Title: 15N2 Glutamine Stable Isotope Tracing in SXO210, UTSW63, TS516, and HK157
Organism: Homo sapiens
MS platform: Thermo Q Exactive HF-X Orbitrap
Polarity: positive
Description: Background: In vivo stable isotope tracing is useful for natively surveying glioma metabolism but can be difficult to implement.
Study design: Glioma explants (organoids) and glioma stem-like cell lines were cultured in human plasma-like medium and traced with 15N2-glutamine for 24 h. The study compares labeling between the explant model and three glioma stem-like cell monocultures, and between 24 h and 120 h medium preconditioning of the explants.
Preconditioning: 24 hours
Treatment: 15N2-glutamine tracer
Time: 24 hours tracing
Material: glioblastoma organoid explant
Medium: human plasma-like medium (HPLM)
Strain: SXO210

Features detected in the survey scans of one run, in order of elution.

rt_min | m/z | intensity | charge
12.92 | 132.076 | 7.9e5 | -
12.92 | 104.992 | 8.3e4 | -
12.92 | 239.138 | 5.7e4 | -
12.92 | 164.929 | 3.7e4 | -
12.92 | 420.317 | 3.4e4 | -
12.92 | 91.094 | 3.3e4 | -
12.92 | 94.065 | 3.3e4 | -
12.92 | 87.092 | 3.2e4 | -
12.92 | 496.868 | 3.1e4 | -
12.92 | 432.085 | 3.1e4 | -
12.93 | 84.044 | 1.7e5 | -
12.93 | 193.001 | 8.9e4 | -
12.93 | 158.921 | 6.2e4 | -
12.93 | 208.117 | 5.9e4 | -
12.93 | 206.991 | 5.1e4 | -
12.93 | 115.086 | 4.9e4 | -
12.93 | 179.063 | 4.6e4 | -
12.93 | 154.004 | 3.3e4 | -
12.93 | 464.003 | 3.2e4 | -
12.95 | 212.089 | 1.6e5 | -
12.95 | 252.048 | 4.0e4 | -
12.97 | 360.031 | 2.9e5 | -
12.97 | 194.044 | 6.0e4 | -
12.97 | 276.070 | 5.4e4 | -
12.97 | 212.077 | 4.9e4 | -
12.99 | 344.057 | 7.5e5 | -
12.99 | 124.087 | 5.6e5 | -
12.99 | 122.078 | 1.8e5 | -
12.99 | 546.397 | 1.3e5 | -
12.99 | 304.065 | 1.2e5 | -
12.99 | 370.294 | 9.8e4 | -
12.99 | 111.091 | 9.4e4 | -
12.99 | 136.087 | 9.2e4 | -
12.99 | 212.055 | 6.8e4 | -
12.99 | 121.065 | 6.3e4 | -
12.99 | 130.050 | 6.1e4 | -
12.99 | 134.081 | 5.7e4 | -
12.99 | 207.123 | 5.4e4 | -
12.99 | 356.069 | 5.2e4 | -
12.99 | 432.278 | 5.0e4 | -
12.99 | 452.320 | 4.6e4 | -
12.99 | 158.117 | 4.0e4 | -
12.99 | 466.139 | 3.7e4 | -
12.99 | 238.128 | 3.5e4 | -
12.99 | 187.107 | 3.5e4 | -
12.99 | 357.007 | 3.3e4 | -
12.99 | 180.903 | 3.1e4 | -
13.01 | 158.081 | 4.8e4 | -
13.05 | 97.039 | 1.6e5 | -
13.05 | 225.234 | 1.5e5 | -
13.05 | 122.107 | 1.2e5 | -
13.05 | 366.039 | 1.0e5 | -
13.05 | 345.061 | 7.3e4 | -
13.05 | 382.013 | 6.4e4 | -
13.05 | 188.092 | 5.5e4 | -
13.05 | 189.015 | 5.3e4 | -
13.05 | 297.158 | 5.2e4 | -
13.05 | 239.026 | 4.9e4 | -
13.05 | 220.925 | 4.0e4 | -
13.05 | 388.021 | 3.8e4 | -
13.05 | 139.111 | 3.3e4 | -
13.07 | 76.039 | 2.4e5 | -
13.07 | 158.012 | 3.1e4 | -
13.09 | 212.099 | 2.5e5 | -
13.09 | 89.071 | 1.5e5 | -
13.09 | 212.111 | 4.8e4 | -
13.11 | 212.105 | 6.3e4 | -
13.11 | 116.107 | 5.7e4 | -
13.11 | 188.128 | 4.8e4 | -
13.11 | 263.027 | 3.2e4 | -
13.11 | 176.091 | 3.1e4 | -
13.13 | 118.085 | 2.5e5 | -
13.13 | 212.153 | 8.8e4 | -
13.13 | 100.075 | 8.5e4 | -
13.13 | 142.948 | 7.4e4 | -
13.13 | 118.111 | 5.4e4 | -
13.13 | 227.183 | 4.8e4 | -
13.13 | 384.220 | 4.6e4 | -
13.13 | 256.982 | 4.4e4 | -
13.13 | 115.094 | 3.5e4 | -
13.13 | 282.145 | 3.4e4 | -
13.13 | 216.011 | 3.3e4 | -
13.13 | 212.070 | 3.2e4 | -
13.13 | 157.097 | 3.1e4 | -
13.15 | 91.054 | 3.1e5 | -
13.15 | 122.078 | 1.7e5 | -
13.15 | 109.076 | 1.4e5 | -
13.15 | 346.008 | 5.9e4 | -
13.15 | 232.979 | 5.7e4 | -
13.15 | 107.089 | 5.4e4 | -
13.15 | 347.333 | 5.1e4 | -
13.15 | 198.185 | 3.7e4 | -
13.15 | 418.891 | 3.6e4 | -
13.15 | 208.990 | 3.2e4 | -
13.15 | 209.164 | 3.2e4 | -
13.15 | 148.060 | 3.1e4 | -
13.17 | 228.195 | 3.5e5 | -
13.17 | 210.997 | 1.9e5 | -
13.17 | 200.058 | 1.1e5 | -
13.17 | 207.017 | 7.9e4 | -
13.17 | 100.076 | 7.4e4 | -
13.17 | 166.086 | 5.0e4 | -
13.17 | 296.101 | 4.8e4 | -
13.17 | 371.117 | 4.6e4 | -
13.17 | 145.008 | 4.3e4 | -
13.17 | 382.875 | 3.6e4 | -
13.17 | 634.450 | 3.5e4 | -
13.19 | 136.021 | 1.8e5 | -
13.19 | 332.047 | 5.0e4 | -
13.19 | 433.329 | 4.6e4 | -
13.19 | 241.091 | 4.6e4 | -
13.19 | 184.919 | 4.5e4 | -
13.19 | 432.084 | 4.4e4 | -
13.19 | 449.112 | 4.3e4 | -
13.19 | 459.348 | 4.3e4 | -
13.19 | 462.161 | 4.0e4 | -
13.19 | 134.071 | 3.4e4 | -
13.19 | 393.946 | 3.1e4 | -
13.22 | 128.070 | 1.0e5 | -
13.22 | 207.123 | 4.3e4 | -
13.22 | 152.070 | 3.7e4 | -
13.22 | 155.154 | 3.6e4 | -
13.28 | 117.102 | 7.4e4 | -
13.28 | 284.221 | 6.9e4 | -
13.28 | 98.071 | 5.5e4 | -
13.28 | 129.102 | 5.1e4 | -
13.28 | 117.066 | 5.1e4 | -
13.28 | 238.128 | 4.9e4 | -
13.28 | 150.146 | 4.1e4 | -
13.28 | 162.076 | 3.8e4 | -
13.28 | 296.925 | 3.6e4 | -
13.28 | 315.066 | 3.2e4 | -
13.28 | 139.987 | 3.1e4 | -
13.30 | 209.041 | 3.2e5 | -
13.30 | 134.117 | 2.9e5 | -
13.30 | 132.101 | 2.8e5 | -
13.30 | 104.016 | 2.1e5 | -
13.30 | 405.197 | 1.4e5 | -
13.30 | 172.115 | 9.6e4 | -
13.30 | 204.994 | 9.2e4 | -
13.30 | 180.086 | 8.0e4 | -
13.30 | 212.154 | 6.8e4 | -
13.30 | 100.039 | 5.2e4 | -
13.30 | 204.989 | 5.0e4 | -
13.30 | 156.990 | 4.8e4 | -
13.30 | 211.036 | 3.7e4 | -
13.30 | 466.138 | 3.5e4 | -
13.30 | 315.969 | 3.1e4 | -
13.32 | 125.107 | 9.2e4 | -
13.32 | 224.127 | 6.0e4 | -
13.32 | 391.282 | 4.2e4 | -
13.32 | 191.164 | 4.0e4 | -
13.32 | 140.118 | 4.0e4 | -
13.32 | 192.014 | 3.4e4 | -
13.34 | 136.061 | 3.3e5 | -
13.34 | 122.078 | 1.9e5 | -
13.34 | 169.133 | 8.7e4 | -
13.34 | 118.110 | 5.2e4 | -
13.34 | 208.117 | 5.1e4 | -
13.34 | 134.071 | 4.7e4 | -
13.36 | 132.076 | 4.1e5 | -
13.36 | 156.076 | 2.4e5 | -
13.36 | 104.107 | 1.5e5 | -
13.36 | 158.154 | 9.4e4 | -
13.36 | 226.143 | 4.7e4 | -
13.36 | 382.875 | 4.5e4 | -
13.36 | 216.011 | 4.1e4 | -
13.36 | 235.912 | 4.1e4 | -
13.38 | 97.076 | 9.7e4 | -
13.38 | 139.050 | 8.6e4 | -
13.38 | 129.066 | 8.1e4 | -
13.38 | 159.076 | 4.6e4 | -
13.38 | 115.094 | 4.2e4 | -
13.40 | 212.098 | 3.6e5 | -
13.40 | 251.054 | 5.5e4 | -
13.40 | 236.148 | 4.0e4 | -
13.42 | 317.933 | 6.6e4 | -
13.44 | 128.953 | 3.6e5 | -
13.44 | 212.112 | 5.8e4 | -
13.44 | 258.021 | 5.4e4 | -
13.44 | 242.174 | 5.3e4 | -
13.44 | 314.146 | 5.3e4 | -
13.44 | 150.109 | 3.7e4 | -
13.44 | 552.832 | 3.5e4 | -
13.44 | 168.113 | 3.0e4 | -
13.46 | 114.091 | 7.7e5 | -
13.46 | 355.068 | 1.5e5 | -
13.46 | 311.133 | 1.2e5 | -
13.46 | 226.971 | 1.1e5 | -
13.46 | 372.102 | 7.8e4 | -
13.46 | 195.122 | 6.3e4 | -
13.46 | 572.826 | 4.6e4 | -
13.46 | 281.050 | 4.4e4 | -
13.46 | 155.106 | 3.7e4 | -
13.46 | 127.086 | 3.6e4 | -
13.48 | 225.233 | 1.4e5 | -
13.48 | 114.073 | 1.3e5 | -
13.48 | 128.081 | 8.6e4 | -
13.48 | 200.164 | 8.2e4 | -
13.48 | 148.096 | 7.7e4 | -
